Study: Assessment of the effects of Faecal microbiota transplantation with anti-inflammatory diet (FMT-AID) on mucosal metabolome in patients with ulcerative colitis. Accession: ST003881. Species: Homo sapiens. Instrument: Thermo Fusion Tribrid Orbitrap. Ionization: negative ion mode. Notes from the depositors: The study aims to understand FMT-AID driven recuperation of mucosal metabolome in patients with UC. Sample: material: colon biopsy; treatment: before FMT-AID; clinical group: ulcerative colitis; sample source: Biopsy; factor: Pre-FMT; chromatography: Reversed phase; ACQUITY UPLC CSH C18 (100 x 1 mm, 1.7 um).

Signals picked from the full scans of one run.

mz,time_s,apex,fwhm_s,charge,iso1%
319.827,770,1.3e4,54,-,-
193.857,772,9.7e4,52,-,-
628.071,772,9.1e4,66,-,-
253.827,772,6.1e4,62,-,-
181.897,772,1.3e4,50,-,-
667.093,773,7.7e4,73,-,-
689.075,773,2.1e4,71,-,-
650.053,773,1.8e4,69,-,-
206.843,773,1.3e4,36,-,-
161.850,775,9.7e4,55,-,-
94.925,775,7.3e4,75,-,-
208.837,775,2.4e4,55,-,-
123.878,775,1.3e4,40,-,-
256.822,777,6.1e4,62,-,-
211.831,777,3.7e4,55,-,-
165.844,777,2.6e4,54,-,-
220.845,777,2.5e4,66,-,-
141.868,777,1.7e4,85,-,-
161.876,777,1.4e4,67,-,-
207.843,777,1.3e4,40,-,-
446.072,777,1.2e4,10,-,-
258.819,779,6.6e4,62,-,-
196.811,779,1.5e4,45,-,-
125.873,780,2.0e5,62,-,-
157.863,780,1.3e5,62,-,-
201.802,780,1.0e5,45,-,-
163.847,780,9.5e4,55,-,-
179.842,780,8.7e4,54,-,-
177.845,780,8.3e4,59,-,-
193.815,780,5.2e4,43,-,-
181.839,780,2.4e4,55,-,-
129.867,780,1.8e4,66,-,-
220.855,780,1.4e4,38,-,-
127.870,782,1.2e5,62,-,-
164.836,782,1.0e5,78,-,-
154.869,782,2.4e4,62,-,-
260.816,782,2.1e4,59,-,-
299.829,782,1.4e4,42,-,-
343.906,784,1.2e4,27,-,-
153.868,785,2.2e5,62,-,-
203.844,785,7.5e4,52,-,-
221.852,785,6.2e4,43,-,-
159.860,785,5.9e4,66,-,-
325.537,785,4.6e4,68,-,-
261.813,785,4.0e4,64,-,-
206.840,785,2.7e4,48,-,-
222.852,785,1.8e4,38,-,-
297.827,785,1.4e4,62,-,-
301.827,785,1.3e4,43,-,-
122.894,787,1.2e5,66,-,-
223.849,787,6.1e4,45,-,-
124.891,787,3.5e4,61,-,-
268.848,787,1.4e4,41,-,-
281.854,787,1.2e4,73,-,-
668.096,790,1.5e4,78,-,-
485.564,792,1.3e4,47,-,-
191.868,792,1.2e4,18,-,-
225.846,794,2.2e4,49,-,-
205.936,806,3.6e4,57,-,-
176.056,827,1.4e4,29,-,-
